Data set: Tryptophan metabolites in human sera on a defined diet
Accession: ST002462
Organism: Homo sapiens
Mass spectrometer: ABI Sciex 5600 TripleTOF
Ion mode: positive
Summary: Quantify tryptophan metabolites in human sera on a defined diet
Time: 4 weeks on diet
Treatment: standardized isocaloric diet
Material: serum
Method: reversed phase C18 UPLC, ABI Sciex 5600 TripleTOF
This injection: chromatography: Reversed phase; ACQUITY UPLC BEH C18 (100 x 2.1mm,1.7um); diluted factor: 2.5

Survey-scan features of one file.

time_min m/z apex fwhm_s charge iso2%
12.23 231.164 3.3e2 9 - -
12.23 353.203 3.1e2 18 - -
12.23 187.117 1.4e2 37 - -
12.23 263.194 1.1e2 23 - -
12.27 121.113 5.8e2 9 - -
12.27 332.260 5.7e2 46 - -
12.27 80.055 5.5e2 21 - -
12.27 177.073 4.6e2 9 - -
12.27 348.258 4.0e2 18 - -
12.27 239.117 3.3e2 30 - -
12.27 249.175 2.7e2 23 - -
12.27 167.125 2.4e2 18 - -
12.27 367.345 2.2e2 32 - -
12.27 351.221 2.1e2 51 - -
12.27 52.021 1.6e2 21 - -
12.31 350.297 9.7e2 18 - -
12.31 349.240 9.0e2 12 - -
12.31 447.351 6.7e2 16 - -
12.31 335.168 5.9e2 34 1 -
12.31 140.083 4.9e2 14 - -
12.31 327.257 4.1e2 23 - -
12.31 373.238 4.0e2 18 - -
12.31 469.339 4.0e2 18 - -
12.31 395.290 3.6e2 21 - -
12.31 257.256 3.3e2 16 - -
12.31 185.136 3.3e2 18 - -
12.31 442.395 2.9e2 21 - -
12.31 267.153 2.8e2 21 - -
12.31 205.109 2.8e2 166 - -
12.31 371.147 2.6e2 23 - -
12.31 495.320 2.0e2 16 - -
12.31 81.076 2.0e2 14 - -
12.31 91.061 1.9e2 44 - -
12.31 223.156 1.8e2 23 - -
12.31 123.092 1.8e2 41 - -
12.31 188.074 1.6e2 14 - -
12.31 129.065 1.3e2 23 - -
12.34 355.254 8.4e2 16 - -
12.34 124.976 6.8e2 28 - -
12.34 418.311 5.6e2 16 - -
12.34 365.240 5.5e2 14 - -
12.34 420.351 5.5e2 9 - -
12.34 257.101 5.1e2 16 - -
12.34 487.353 4.8e2 16 - -
12.34 139.125 4.4e2 21 - -
12.34 126.974 4.2e2 80 - -
12.34 393.346 2.4e2 48 - -
12.34 425.364 2.2e2 11 - -
12.34 372.362 1.2e2 18 - -
12.34 151.127 1.1e2 23 - -
12.38 295.225 9.4e2 16 - -
12.38 217.130 9.2e2 25 - -
12.38 186.078 8.4e2 28 - -
12.38 491.382 7.4e2 16 - -
12.38 373.233 6.5e2 11 - -
12.38 243.137 6.1e2 21 - -
12.38 381.331 4.6e2 9 - -
12.38 293.208 4.6e2 16 - -
12.38 179.125 4.3e2 14 - -
12.38 395.217 4.3e2 7 - -
12.38 243.186 4.3e2 14 - -
12.38 372.230 3.9e2 16 - -
12.38 355.155 3.7e2 23 - -
12.38 276.264 3.4e2 18 - -
12.38 136.074 3.2e2 34 - -
12.38 275.196 3.1e2 34 - -
12.38 213.134 3.0e2 18 - -
12.38 100.965 3.0e2 30 - -
12.38 352.356 3.0e2 21 - -
12.38 269.280 2.7e2 46 - -
12.38 127.053 2.5e2 16 - -
12.38 251.211 2.5e2 28 - -
12.38 157.138 2.3e2 11 - -
12.38 221.143 2.3e2 21 - -
12.38 97.962 2.2e2 21 - -
12.38 117.970 2.2e2 23 - -
12.38 301.179 2.1e2 41 - -
12.38 90.515 2.1e2 39 - -
12.38 239.264 2.0e2 39 - -
12.38 345.206 2.0e2 32 - -
12.38 280.198 1.7e2 16 - -
12.38 169.140 1.7e2 11 - -
12.38 123.129 1.7e2 28 - -
12.38 311.186 1.5e2 18 - -
12.38 181.141 1.5e2 34 - -
12.38 377.788 1.3e2 44 - -
12.42 266.206 8.7e2 9 - -
12.42 215.151 7.2e2 9 - -
12.42 351.300 7.2e2 14 - -
12.42 125.107 3.9e2 18 - -
12.42 401.269 3.8e2 16 - -
12.42 279.229 1.4e2 25 - -
12.46 183.122 5.5e2 14 - -
12.46 401.302 3.4e2 7 - -
12.46 327.118 2.6e2 23 - -
12.46 242.312 2.0e2 18 - -
12.46 219.162 2.0e2 39 - -
12.46 220.206 2.0e2 44 - -
12.46 351.828 1.5e2 28 - -
12.46 412.338 1.3e2 18 - -
12.46 370.807 1.2e2 18 - -
12.46 345.284 1.1e2 21 - -
12.50 242.240 5.4e2 7 - -
12.50 199.191 2.8e2 23 - -
12.50 373.268 1.9e2 14 - -
12.54 475.349 5.9e2 21 - -
12.54 395.254 5.3e2 11 - -
12.54 273.253 4.9e2 9 - -
12.54 236.228 2.2e2 18 - -
12.54 379.256 2.1e2 23 - -
12.54 405.278 1.2e2 18 - -
12.57 434.368 6.9e2 16 - -
12.57 153.142 6.0e2 7 - -
12.57 369.235 5.7e2 12 - -
12.57 455.323 5.1e2 12 - -
12.57 339.310 4.5e2 21 - -
12.57 499.354 4.3e2 18 - -
12.57 135.130 4.3e2 9 - -
12.57 395.380 1.3e2 62 - -
12.61 276.227 7.4e2 16 - -
12.61 481.302 7.4e2 16 - -
12.61 370.304 5.1e2 30 - -
12.61 352.288 4.4e2 14 - -
12.61 235.195 4.0e2 64 - -
12.61 187.169 1.9e2 21 - -
12.61 407.256 1.5e2 44 - -
12.61 188.074 1.5e2 21 - -
12.61 147.130 1.5e2 46 - -
12.61 336.170 1.3e2 62 - -
12.61 167.124 1.1e2 16 - -
12.65 315.255 9.3e2 9 - -
12.65 309.205 8.1e2 12 - -
12.65 184.093 6.5e2 39 - -
12.65 341.274 3.8e2 18 - -
12.65 269.207 3.3e2 41 - -
12.65 313.179 2.5e2 16 - -
12.65 235.158 2.1e2 53 - -
12.65 263.193 1.8e2 64 - -
12.65 267.228 1.7e2 18 - -
12.65 251.266 1.5e2 25 - -
12.65 253.175 1.4e2 28 - -
12.65 237.177 1.2e2 18 - -
12.69 319.227 7.0e2 11 - -
12.69 338.311 6.0e2 14 - -
12.69 249.214 5.9e2 14 - -
12.69 289.213 4.2e2 18 - -
12.69 189.185 1.5e2 39 - -
12.69 267.156 1.5e2 14 - -
12.73 328.286 7.3e2 14 - -
12.73 441.301 6.5e2 21 1 -
12.73 269.167 2.5e2 11 - -
12.73 399.376 2.2e2 18 - -
12.73 84.003 1.9e2 97 - -
12.73 213.134 1.5e2 21 - -
12.73 169.103 1.3e2 21 - -
12.77 343.828 6.9e2 16 - -
12.77 262.283 5.8e2 11 - -
12.77 185.137 5.8e2 14 - -
12.77 273.201 4.1e2 14 - -
12.77 99.976 3.2e2 21 - -
12.77 220.136 2.8e2 16 - -
12.77 153.106 1.5e2 25 - -
12.80 451.286 9.4e2 9 - -
12.80 292.261 7.7e2 53 - -
12.80 181.178 6.7e2 9 - -
12.80 324.330 6.1e2 11 - -
12.80 433.276 2.9e2 11 - -
12.80 370.308 2.1e2 23 - -
12.80 199.118 1.8e2 46 - -
12.80 234.119 1.3e2 32 - -
12.84 367.256 9.6e2 11 1 -
12.84 327.256 2.8e2 25 - -
12.84 297.240 2.5e2 16 - -
12.84 497.376 2.3e2 9 - -
12.84 453.343 2.0e2 18 - -
12.84 323.188 1.3e2 16 - -
12.88 466.306 9.0e2 21 - -
12.88 189.132 6.7e2 18 - -
12.88 409.272 5.9e2 23 - -
12.88 252.262 3.1e2 23 - -
12.88 456.410 2.9e2 9 - -
12.88 387.289 2.6e2 28 - -
12.88 396.292 1.7e2 11 - -
12.92 339.222 7.8e2 9 - -
12.92 373.300 7.4e2 18 - -
12.92 353.274 5.8e2 21 - -
12.92 473.337 5.7e2 18 - -
12.92 316.322 5.7e2 30 - -
12.92 361.310 4.5e2 28 - -
12.92 393.274 2.4e2 60 - -
12.92 280.296 2.4e2 23 - -
12.92 241.280 1.5e2 99 - -
12.92 227.224 1.1e2 18 - -
13.00 108.090 5.2e2 21 - -
13.00 195.158 5.1e2 23 - -
13.00 433.310 3.7e2 16 - -
13.00 351.329 3.7e2 34 2 -
13.00 351.224 2.5e2 14 - -
13.00 143.973 1.8e2 14 - -
13.00 183.157 1.7e2 21 - -
13.00 149.147 1.2e2 23 - -
13.00 347.228 1.1e2 28 - -
13.03 375.335 9.6e2 7 - -
13.03 278.241 7.2e2 9 - -
13.03 284.365 3.0e2 9 - -
13.03 111.126 2.4e2 14 - -
13.03 270.311 1.8e2 39 - -
13.03 497.406 1.7e2 18 - -
13.03 221.213 1.5e2 18 - -
13.03 187.081 9.2e1 9 - -
13.07 257.153 9.4e2 9 - -
13.07 337.240 4.4e2 18 - -
13.07 268.258 3.9e2 21 - -
13.07 191.200 1.9e2 14 - -
13.07 183.121 1.6e2 18 - -
13.07 329.045 1.1e2 16 - -
13.11 485.374 6.2e2 16 - -
13.11 335.262 5.0e2 51 - -
13.11 447.291 4.9e2 11 - -
13.11 311.259 3.9e2 51 - -
13.11 409.270 3.6e2 18 - -
13.11 366.274 3.1e2 23 - -
13.11 367.292 2.0e2 11 - -
13.11 307.186 1.9e2 11 - -
13.11 405.424 1.3e2 18 - -
13.15 420.349 4.0e2 11 - -
13.15 254.277 3.7e2 21 - -
13.15 436.339 2.3e2 14 - -
13.15 325.273 1.9e2 30 - -
13.15 449.385 1.3e2 9 - -
13.15 227.154 1.2e2 16 - -
13.19 435.290 5.6e2 14 - -
13.19 332.259 4.9e2 11 - -
13.19 309.206 4.4e2 9 - -
13.19 349.237 4.3e2 16 - -
13.19 467.368 3.5e2 14 - -
13.19 403.802 3.1e2 12 - -
13.19 442.358 2.8e2 21 - -
13.19 433.421 2.8e2 37 - -
13.19 371.288 2.8e2 14 - -
13.19 372.406 2.6e2 14 - -
13.19 356.340 2.5e2 28 - -
13.19 400.825 2.5e2 9 - -
13.19 445.354 2.3e2 14 - -
13.19 338.385 2.2e2 18 - -
13.19 311.165 1.9e2 12 - -
13.19 352.261 1.7e2 39 - -
13.19 388.301 1.6e2 16 - -
13.19 345.248 1.4e2 18 - -
13.19 391.257 1.4e2 39 - -
13.19 203.201 1.1e2 34 - -
13.23 381.280 9.6e2 16 - -
13.23 279.227 7.8e2 12 - -
13.23 285.239 7.0e2 25 - -
13.23 219.199 5.5e2 11 - -
13.23 359.267 5.5e2 9 - -
13.23 401.303 5.4e2 16 - -
13.23 363.223 4.9e2 11 - -
13.23 265.209 4.3e2 16 - -
13.23 299.329 3.5e2 28 - -
13.23 307.226 3.3e2 55 - -
13.23 313.182 3.1e2 41 - -
13.23 237.173 3.1e2 30 - -
13.23 267.226 2.9e2 16 - -
13.23 473.416 2.4e2 25 - -
13.23 337.203 2.3e2 18 - -
13.23 395.290 2.2e2 28 - -
13.23 407.292 1.6e2 30 - -
13.26 213.172 9.4e2 9 - -
13.26 420.385 8.1e2 7 - -
13.26 303.253 5.9e2 16 - -
13.26 423.326 5.8e2 12 - -
13.26 341.274 5.0e2 12 - -
13.26 309.242 5.0e2 32 - -
13.26 351.221 4.5e2 7 - -
13.26 417.303 4.4e2 23 - -
13.26 261.216 4.0e2 12 - -
13.26 277.213 3.8e2 21 - -
13.26 321.245 3.3e2 34 - -
13.26 379.296 2.4e2 34 - -
13.26 297.243 2.4e2 16 - -
13.26 315.213 1.7e2 11 - -
13.26 385.229 1.4e2 25 - -
13.30 451.435 3.3e2 30 - -
13.30 371.365 1.9e2 30 - -
13.30 355.154 1.2e2 18 - -
13.34 221.178 8.6e2 9 - -
13.34 461.347 7.0e2 21 - -
13.34 243.238 6.6e2 16 - -
13.34 365.239 6.2e2 16 - -
13.34 383.350 5.6e2 28 - -
13.34 215.151 3.3e2 16 - -
13.34 385.354 3.1e2 46 - -
13.34 449.418 3.0e2 28 - -
13.34 269.243 3.0e2 28 - -
13.34 499.391 2.7e2 23 - -
13.34 153.105 2.6e2 21 - -
13.34 419.297 2.5e2 14 - -
13.34 401.354 2.2e2 14 - -
13.34 463.321 2.1e2 23 - -
13.34 431.442 1.3e2 16 - -
13.38 453.400 6.3e2 11 - -
13.38 470.429 5.9e2 9 - -
13.38 251.229 3.5e2 34 - -
13.38 361.316 3.4e2 30 - -
13.38 415.364 2.8e2 28 - -
13.38 323.186 2.0e2 30 - -
13.38 371.148 1.6e2 30 - -
13.42 476.858 8.6e2 14 - -
13.42 495.894 6.8e2 11 - -
13.42 114.101 3.2e2 44 - -
13.42 369.235 2.6e2 32 - -
13.42 223.136 2.6e2 9 - -
13.42 377.275 2.1e2 14 - -
13.42 130.062 2.0e2 28 - -
13.42 361.282 1.6e2 28 - -
13.42 193.142 1.4e2 23 - -
13.46 483.325 9.8e2 14 - -
13.46 382.319 9.5e2 7 - -
13.46 443.348 8.6e2 11 - -
13.46 473.880 8.0e2 14 - -
13.46 241.207 7.7e2 21 - -
13.46 300.183 6.8e2 14 - -
13.46 409.367 6.0e2 9 - -
13.46 441.352 5.7e2 11 - -
13.46 375.259 4.7e2 14 - -
13.46 447.402 4.3e2 28 - -
13.46 333.246 4.2e2 30 - -
13.46 270.274 4.2e2 14 - -
13.46 301.177 3.9e2 30 - -
13.46 225.211 3.6e2 30 - -
13.46 341.136 3.4e2 78 - -
13.46 150.142 3.2e2 28 - -
13.46 409.307 2.8e2 28 - -
13.46 449.345 2.7e2 11 - -
13.46 291.231 2.7e2 21 - -
13.46 427.368 2.3e2 14 - -
13.46 220.204 2.2e2 30 - -
13.46 356.338 2.1e2 25 - -
13.46 113.142 1.8e2 21 - -
13.46 495.397 1.8e2 25 - -
13.46 123.091 1.1e2 16 - -
13.49 407.830 8.4e2 16 - -
13.49 199.190 8.0e2 18 - -
13.49 271.295 7.3e2 39 1 -
13.49 334.275 6.8e2 18 - -
13.49 327.256 6.6e2 18 - -
13.49 345.270 6.2e2 14 - -
13.49 108.090 4.8e2 28 - -
13.49 53.016 4.6e2 30 - -
13.49 255.261 4.3e2 11 - -
13.49 347.264 3.1e2 30 - -
13.49 69.049 2.4e2 60 - -
13.49 324.263 2.2e2 21 - -
13.49 139.125 1.4e2 34 - -
13.49 188.074 1.3e2 23 - -
13.53 277.248 9.1e2 16 - -
13.53 366.277 8.6e2 14 - -
13.53 211.192 7.9e2 23 - -
13.53 449.314 6.5e2 11 - -
13.53 161.149 4.7e2 14 - -
13.53 236.195 4.4e2 21 - -
13.53 175.166 4.0e2 23 - -
13.53 100.964 3.2e2 9 - -
13.53 207.197 2.8e2 39 - -
13.53 283.261 2.7e2 21 - -
13.53 384.372 2.5e2 34 - -
13.53 163.165 2.5e2 37 - -
13.53 91.061 1.8e2 46 - -
13.53 123.128 1.4e2 25 - -
13.57 104.116 2.6e2 30 - -
13.57 149.147 2.5e2 76 - -
13.57 81.076 1.1e2 21 - -
13.69 494.892 5.3e2 14 - -
13.69 197.174 2.1e2 32 - -
13.69 211.134 2.1e2 30 - -
13.69 409.808 1.8e2 34 - -
13.69 234.118 1.5e2 21 - -
13.69 95.093 1.4e2 30 - -
13.72 250.206 8.1e2 16 - -
13.72 221.200 6.8e2 9 - -
13.72 266.205 5.2e2 9 - -
13.72 445.423 4.8e2 60 - -
13.72 381.270 4.8e2 14 - -
13.72 371.210 4.1e2 7 - -
13.72 445.387 3.5e2 21 - -
13.72 349.227 3.0e2 39 - -
13.72 299.296 2.4e2 11 - -
13.72 405.316 1.6e2 74 - -
13.72 291.226 1.5e2 16 - -
13.72 199.116 1.1e2 14 - -
13.76 226.205 8.4e2 16 - -
13.76 450.860 6.9e2 9 - -
13.76 351.257 6.7e2 18 - -
13.76 349.102 4.1e2 7 - -
13.76 425.863 3.3e2 11 - -
13.76 209.176 3.1e2 16 - -
13.76 198.206 2.9e2 23 - -
13.76 385.309 2.9e2 14 - -
13.76 193.179 2.5e2 21 - -
